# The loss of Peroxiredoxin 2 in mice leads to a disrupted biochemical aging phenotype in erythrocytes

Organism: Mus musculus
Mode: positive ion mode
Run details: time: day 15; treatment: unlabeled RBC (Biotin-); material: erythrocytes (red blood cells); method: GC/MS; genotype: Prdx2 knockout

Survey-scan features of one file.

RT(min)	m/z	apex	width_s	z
15.14	280.5	1.3e5	2	-
15.14	96.7	7.1e4	1	-
15.15	342.1	1.9e5	8	-
15.15	177.0	1.0e5	4	-
15.15	204.3	9.0e4	8	-
15.16	190.1	7.5e4	2	-
15.16	77.0	1.1e5	1	-
15.17	431.2	6.1e4	4	-
15.18	55.2	1.0e5	3	-
15.18	265.5	7.1e4	1	-
15.18	71.5	6.7e4	2	-
15.18	205.1	1.4e5	12	-
15.18	222.2	7.0e4	2	-
15.18	219.1	6.2e4	3	-
15.19	357.1	6.6e4	2	-
15.20	135.1	8.3e4	2	-
15.20	356.2	7.0e4	2	-
15.20	134.1	6.6e4	5	-
15.20	210.2	6.4e4	3	-
15.20	299.1	6.2e4	5	-
15.20	429.1	1.7e5	4	-
15.20	163.1	7.2e4	3	-
15.21	132.7	1.3e5	2	-
15.21	340.4	9.2e4	2	-
15.21	295.2	6.9e4	2	-
15.22	177.1	1.2e5	1	-
15.22	115.2	6.1e4	3	-
15.22	96.2	2.3e5	9	-
15.23	220.1	1.0e5	2	-
15.23	431.2	6.8e4	2	-
15.24	119.0	1.4e5	1	-
15.24	59.1	1.0e5	3	-
15.24	324.4	7.2e4	1	-
15.24	97.1	6.8e4	3	-
15.24	146.0	6.5e4	5	-
15.24	161.0	6.3e4	2	-
15.24	251.1	9.7e4	3	-
15.24	328.2	7.5e4	1	-
15.24	253.1	6.7e4	4	-
15.24	248.8	6.7e4	5	-
15.25	249.2	8.9e4	5	-
15.25	81.2	6.3e4	3	-
15.25	265.1	1.5e5	2	-
15.25	195.2	8.1e4	2	-
15.25	93.2	1.0e5	2	-
15.25	131.1	1.0e5	2	-
15.25	204.9	9.2e4	4	-
15.25	430.4	9.1e4	3	-
15.25	279.7	7.9e4	1	-
15.25	223.1	7.2e4	1	-
15.25	66.0	7.1e4	1	-
15.26	205.6	1.6e5	3	-
15.26	339.7	7.6e4	3	-
15.26	203.7	6.9e4	2	-
15.26	428.1	6.2e4	1	-
15.26	96.7	6.2e4	1	-
15.27	284.2	9.2e4	3	-
15.27	344.2	6.4e4	3	-
15.28	177.1	1.0e5	1	-
15.28	356.2	8.1e4	1	-
15.28	416.1	6.4e4	2	-
15.29	205.3	1.5e5	2	-
15.29	132.3	6.5e4	3	-
15.29	72.4	2.1e5	4	-
15.29	95.5	1.2e5	1	-
15.29	130.9	7.6e4	4	-
15.29	324.4	6.7e4	2	-
15.30	146.3	8.0e4	4	-
15.30	117.4	6.3e4	1	-
15.30	134.1	8.9e4	2	-
15.31	115.0	7.7e4	4	-
15.31	266.2	7.6e4	4	-
15.31	222.2	6.7e4	4	-
15.31	190.8	2.4e5	2	-
15.31	324.9	1.9e5	1	-
15.31	326.0	9.2e4	10	-
15.32	148.2	1.1e5	3	-
15.32	210.1	8.8e4	1	-
15.32	295.2	6.2e4	5	-
15.32	204.0	7.2e4	3	-
15.33	145.8	8.3e4	3	-
15.33	401.0	7.6e4	5	-
15.34	328.0	7.2e4	3	-
15.34	221.2	1.9e5	9	-
15.34	327.1	1.8e5	3	-
15.34	192.1	1.2e5	4	-
15.35	430.1	8.2e4	2	-
15.35	431.0	7.9e4	1	-
15.35	194.2	7.2e4	2	-
15.35	415.3	7.1e4	3	-
15.35	429.3	1.4e5	4	-
15.35	268.0	6.9e4	2	-
15.35	117.1	9.6e4	2	-
15.36	135.1	1.2e5	5	-
15.36	357.1	7.5e4	2	-
15.36	131.2	6.3e4	2	-
15.36	132.2	9.0e4	3	-
15.36	77.0	8.7e4	1	-
15.36	95.0	6.4e4	2	-
15.37	415.0	1.4e5	2	-
15.37	194.0	7.5e4	2	-
15.37	129.1	6.3e4	1	-
15.37	324.7	9.5e4	3	-
15.37	280.0	9.4e4	3	-
15.37	210.2	9.3e4	1	-
15.37	251.1	8.4e4	2	-
15.38	72.4	3.0e5	1	-
15.38	95.4	7.0e4	3	-
15.38	162.9	7.5e4	3	-
15.38	431.2	6.5e4	1	-
15.39	149.1	9.6e4	3	-
15.39	67.1	6.4e4	1	-
15.40	356.2	8.0e4	4	-
15.40	249.2	6.9e4	2	-
15.40	415.1	8.1e4	2	-
15.40	266.2	7.7e4	7	-
15.40	344.1	6.2e4	2	-
15.41	72.0	1.1e5	4	-
15.41	222.2	7.2e4	1	-
15.41	295.1	6.7e4	2	-
15.41	131.9	6.1e4	2	-
15.42	205.6	1.3e5	3	-
15.42	149.1	1.0e5	2	-
15.43	134.1	7.2e4	2	-
15.44	195.0	7.3e4	1	-
15.44	204.7	6.8e4	2	-
15.44	267.2	1.5e5	3	-
15.44	249.1	9.3e4	2	-
15.44	77.0	7.1e4	1	-
15.45	176.8	7.5e4	3	-
15.45	163.0	7.0e4	5	-
15.45	284.1	9.3e4	1	-
15.45	132.6	1.5e5	1	-
15.46	268.3	6.8e4	1	-
15.46	116.9	1.0e5	1	-
15.46	71.8	7.5e4	4	-
15.47	146.4	1.2e5	3	-
15.47	328.1	7.5e4	2	-
15.47	59.1	9.9e4	1	-
15.47	401.1	8.2e4	2	-
15.47	429.6	9.7e4	3	-
15.48	280.5	1.9e5	2	-
15.48	119.0	1.0e5	2	-
15.49	356.1	8.5e4	5	-
15.49	219.2	6.8e4	1	-
15.49	429.2	1.8e5	3	-
15.49	354.8	8.8e4	1	-
15.49	203.1	6.4e4	3	-
15.50	102.8	6.6e4	2	-
15.50	431.2	6.6e4	5	-
15.50	132.1	6.5e4	2	-
15.51	133.3	1.1e5	1	-
15.51	114.9	6.3e4	3	-
15.52	340.1	1.2e5	2	-
15.52	357.1	6.1e4	1	-
15.53	96.7	8.4e4	7	-
15.53	131.0	7.4e4	3	-
15.53	146.1	1.1e5	3	-
15.53	249.1	9.6e4	2	-
15.53	204.3	9.2e4	4	-
15.53	430.2	7.8e4	2	-
15.53	416.2	6.2e4	1	-
15.54	132.7	1.1e5	2	-
15.54	268.1	6.7e4	2	-
15.54	340.6	1.6e5	2	-
15.54	251.1	6.6e4	4	-
15.54	269.1	6.5e4	2	-
15.55	325.2	1.2e5	3	-
15.55	77.1	7.2e4	10	-
15.56	326.1	9.5e4	1	-
15.56	415.1	9.5e4	3	-
15.56	190.4	1.5e5	1	-
15.56	265.1	1.3e5	3	-
15.56	55.1	7.5e4	2	-
15.56	339.1	6.8e4	1	-
15.57	132.3	7.5e4	2	-
15.57	355.1	2.0e5	7	-
15.57	97.0	8.8e4	1	-
15.58	69.1	6.3e4	1	-
15.59	327.0	1.9e5	2	-
15.59	431.2	6.7e4	1	-
15.59	145.2	6.3e4	2	-
15.59	266.7	8.1e4	2	-
15.59	59.1	7.4e4	3	-
15.59	222.2	7.3e4	1	-
15.60	194.1	7.2e4	5	-
15.60	203.3	7.3e4	1	-
15.61	146.8	2.4e5	3	-
15.61	117.1	8.9e4	1	-
15.61	280.3	8.8e4	1	-
15.61	284.2	6.2e4	2	-
15.62	342.1	2.0e5	3	-
15.62	132.1	1.1e5	1	-
15.62	210.0	8.1e4	4	-
15.62	328.0	7.8e4	1	-
15.62	66.2	6.1e4	1	-
15.62	204.2	1.0e5	2	-
15.62	339.6	7.2e4	3	-
15.62	264.6	6.7e4	2	-
15.63	205.1	1.4e5	3	-
